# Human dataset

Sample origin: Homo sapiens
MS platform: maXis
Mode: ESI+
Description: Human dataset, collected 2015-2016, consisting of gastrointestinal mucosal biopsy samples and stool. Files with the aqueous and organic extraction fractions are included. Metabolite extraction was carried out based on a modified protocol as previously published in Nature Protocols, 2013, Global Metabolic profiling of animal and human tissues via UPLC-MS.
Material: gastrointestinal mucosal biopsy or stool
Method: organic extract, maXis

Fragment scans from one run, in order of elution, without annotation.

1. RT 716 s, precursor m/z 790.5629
strong (>30%): 184.076
medium (5-30%): 787.622 649.528 607.554 606.561 605.559 603.541 339.294 267.272 186.082 185.079
weak (<5%): 352.282 265.254 157.110 146.983

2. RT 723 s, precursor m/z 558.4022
strong (>30%): 513.343 458.285 457.282 401.221
medium (5-30%): 515.349 514.350 459.286 457.341 402.224 345.212 345.156 289.099 269.972
weak (<5%): 528.350 460.300 457.458 457.390 457.215 418.802 413.304 407.734 406.723 403.237 377.220 375.200 320.392 305.043 274.854 227.092 211.037 190.898 148.995 148.118 90.051

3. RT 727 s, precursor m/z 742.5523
strong (>30%): 602.536 601.528 184.078
medium (5-30%): 664.143 614.277 601.625 600.522 552.021 478.340 403.137 337.280 326.905 277.268 275.091 269.153 265.253 261.120 249.225 247.252 245.231 185.074 184.889 184.113 183.174 175.155 163.145 156.994 150.137 149.130 147.119 138.067 135.119 133.091 125.006 111.119 107.085

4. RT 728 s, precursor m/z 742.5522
strong (>30%): 601.527 184.077
medium (5-30%): 603.537 602.531 265.254 248.254 179.030 121.103
weak (<5%): 742.547 582.235 448.686 337.271 256.101 147.118 111.118 109.103

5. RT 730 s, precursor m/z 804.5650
strong (>30%): 184.077 146.984
medium (5-30%): 804.566 801.642 748.495 747.487 746.492 745.490 623.503 622.500 621.497 620.559 600.516 599.516 478.339 387.290 313.281 203.184 185.085 125.004
weak (<5%): 742.108 624.508 599.381 534.145 526.333 506.382 483.374 446.345 367.307 343.219 335.002 280.076 275.101 169.154 145.106 121.101

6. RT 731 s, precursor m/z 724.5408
strong (>30%): 364.267 361.280
medium (5-30%): 584.521 583.521 438.306 362.283 330.283 280.277 279.272 269.228 267.290 266.288 203.184 201.169 185.140 184.075 145.103 135.118 133.104 129.070 129.055 119.089 109.102 107.087
weak (<5%): 365.274 284.298 204.186 175.151 137.099 105.073 97.067

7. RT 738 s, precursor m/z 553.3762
strong (>30%): 553.376 313.173
medium (5-30%): 315.171 314.177 263.191

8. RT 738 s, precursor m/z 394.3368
strong (>30%): 394.338
medium (5-30%): 134.093
weak (<5%): 324.256 323.252 322.246 313.158 174.986 173.008 135.097

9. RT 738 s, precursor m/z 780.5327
strong (>30%): 184.069 146.978
medium (5-30%): 780.529 722.463 721.459 598.479 597.470 575.490 124.995
weak (<5%): 641.570 599.481 185.074

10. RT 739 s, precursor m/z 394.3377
strong (>30%): 394.338
medium (5-30%): 134.093
weak (<5%): 324.256 323.251 322.246 135.096 106.063

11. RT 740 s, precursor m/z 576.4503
strong (>30%): 104.997
medium (5-30%): 574.473 573.485 533.403 532.396 531.431 531.394 515.436 513.389 507.349 363.224 350.286 346.213 345.205 322.193 313.198 291.196 274.187 273.177 241.212 225.167 221.182 184.066 177.016 169.193 159.011 149.124 135.074 129.033 125.107 123.006 114.131 106.995 105.021 97.100 95.083

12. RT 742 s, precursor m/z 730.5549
strong (>30%): 339.281 184.070
medium (5-30%): 593.575 592.557 591.557 590.512 589.506 562.457 505.408 425.755 393.293 392.282 352.328 351.873 349.208 340.290 313.325 305.274 276.037 266.264 221.111 211.201 211.121 195.062 192.182 191.172 181.152 178.999 178.157 151.146 135.114 124.995 124.120 121.096 110.072 104.105

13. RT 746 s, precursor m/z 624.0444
strong (>30%): 622.040
medium (5-30%): 540.016 477.998
weak (<5%): 558.026

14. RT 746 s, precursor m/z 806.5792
strong (>30%): 184.076 146.984
medium (5-30%): 806.579 751.541 748.503 747.502 623.509 602.541 601.528 185.081
weak (<5%): 624.518 124.999

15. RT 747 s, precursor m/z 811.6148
strong (>30%): 184.077
medium (5-30%): 811.603 809.584 808.591 807.578 806.573 752.548 751.539 628.545 627.543 624.519 504.358 185.081 146.984
weak (<5%): 605.569 126.006

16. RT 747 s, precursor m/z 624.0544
strong (>30%): 622.050
medium (5-30%): 540.023 478.004
weak (<5%): 558.034

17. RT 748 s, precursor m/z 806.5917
strong (>30%): 623.517 184.079 146.987
medium (5-30%): 806.589 751.554 748.520 747.516 627.543 624.525 605.567 603.537 602.538 601.534 597.513 465.244 247.250 185.083
weak (<5%): 749.523 625.538 621.497 524.322 502.415 179.187 155.184 149.139 135.120 123.125

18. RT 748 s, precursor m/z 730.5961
strong (>30%): 339.298 338.285 184.077
medium (5-30%): 601.538 592.584 591.591 589.574 587.570 505.418 449.868 419.209 390.289 365.273 364.304 340.352 340.303 337.288 328.330 294.325 280.281 264.245 262.236 185.089 184.109 168.070 165.093 162.149 155.015 141.172 141.099 135.135 125.101 123.121 111.089 109.106 95.086

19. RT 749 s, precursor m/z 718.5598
strong (>30%): 578.538 577.535 184.078
medium (5-30%): 715.752 620.366 579.544 575.525 485.341 480.383 474.173 452.862 440.385 435.124 390.224 373.241 344.821 339.300 327.298 313.286 284.297 265.267 259.100 247.250 239.275 239.242 187.082 185.078 184.109 181.132 155.181 154.175 141.167 133.086 121.100 95.088 93.071

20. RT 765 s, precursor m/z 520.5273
strong (>30%): 264.279
medium (5-30%): 517.469 517.433 517.387 506.588 490.523 476.417 475.463 474.397 454.359 412.079 409.235 333.163 316.218 287.155 284.296 283.298 282.342 282.289 268.080 265.283 265.188 253.281 252.278 248.256 237.234 236.240 226.878 203.058 196.150 158.964 150.123 123.120 117.041
weak (<5%): 411.248 169.033

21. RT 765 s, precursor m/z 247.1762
strong (>30%): 148.093 124.091
medium (5-30%): 245.193 231.171 230.157 213.119 206.143 202.141 197.075 174.084 165.117 164.123 161.973 159.132 158.974 149.085 144.103 134.961 130.068 125.095 118.004 110.049 107.970 107.066 95.021

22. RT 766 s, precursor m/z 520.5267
strong (>30%): 264.277
medium (5-30%): 283.290 282.288 265.281 252.275
weak (<5%): 502.518 266.284 256.275 253.281 95.089

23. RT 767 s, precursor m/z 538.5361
strong (>30%): 264.278
medium (5-30%): 282.289 265.281 252.277
weak (<5%): 283.292

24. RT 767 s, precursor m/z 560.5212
strong (>30%): 560.517
medium (5-30%): 558.029 557.475 557.433 522.625 496.312 474.226 411.246 409.305 382.932 347.184 311.179 292.263 291.237 277.055 227.042 193.090 190.096 185.138 179.121 175.179 166.102 116.147 105.005
weak (<5%): 555.744 553.862 517.308 514.383 502.398 471.300 443.361 276.215 256.188 175.108

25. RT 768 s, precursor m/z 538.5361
strong (>30%): 264.277
medium (5-30%): 282.288 265.280 252.276

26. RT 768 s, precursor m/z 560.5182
strong (>30%): 560.518
medium (5-30%): 558.572 552.299 543.500 530.845 515.464 515.297 502.258 490.522 490.377 468.476 457.319 453.145 432.152 400.990 395.124 371.396 360.091 354.840 352.243 309.123 281.155 280.277 279.195 273.189 263.125 261.268 242.849 194.049 184.894 158.968 153.046 145.103
weak (<5%): 545.495 339.255 292.973

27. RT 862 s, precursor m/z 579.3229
strong (>30%): 579.318 327.209
medium (5-30%): 577.368 577.322 453.192 445.158 443.143 441.212 426.141 393.158 375.217 374.213 373.205 345.187 341.228 341.195 315.165 311.103 309.027 306.879 302.113 300.181 279.125 276.984 273.134 256.045 250.981 234.882 227.076 227.016 221.104 199.046 193.068 158.958 144.914 126.024

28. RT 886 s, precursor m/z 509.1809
strong (>30%): 373.214 327.211
medium (5-30%): 507.436 507.302 446.268 443.128 441.118 387.234 374.215 373.250 372.204 366.229 343.212 342.178 341.182 334.783 329.216 328.213 326.276 325.197 319.207 305.231 300.882 299.181 292.072 282.872 261.067 244.925 226.951 204.954 203.035 189.079 176.055 171.009 158.961 134.006

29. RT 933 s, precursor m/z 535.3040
strong (>30%): 535.306
medium (5-30%): 532.479 532.344 487.308 480.434 450.225 410.186 402.282 401.182 393.228 392.798 392.136 365.150 360.199 351.224 351.135 345.075 335.195 311.133 308.963 305.892 301.200 297.143 272.108 266.991 261.006 247.099 233.068 232.004 201.054 200.094 165.008 162.987 158.960 151.981 121.051

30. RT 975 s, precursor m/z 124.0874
strong (>30%): 124.086
medium (5-30%): 121.074 120.079 109.075 108.071 108.056 107.061 104.048 97.072
weak (<5%): 106.063
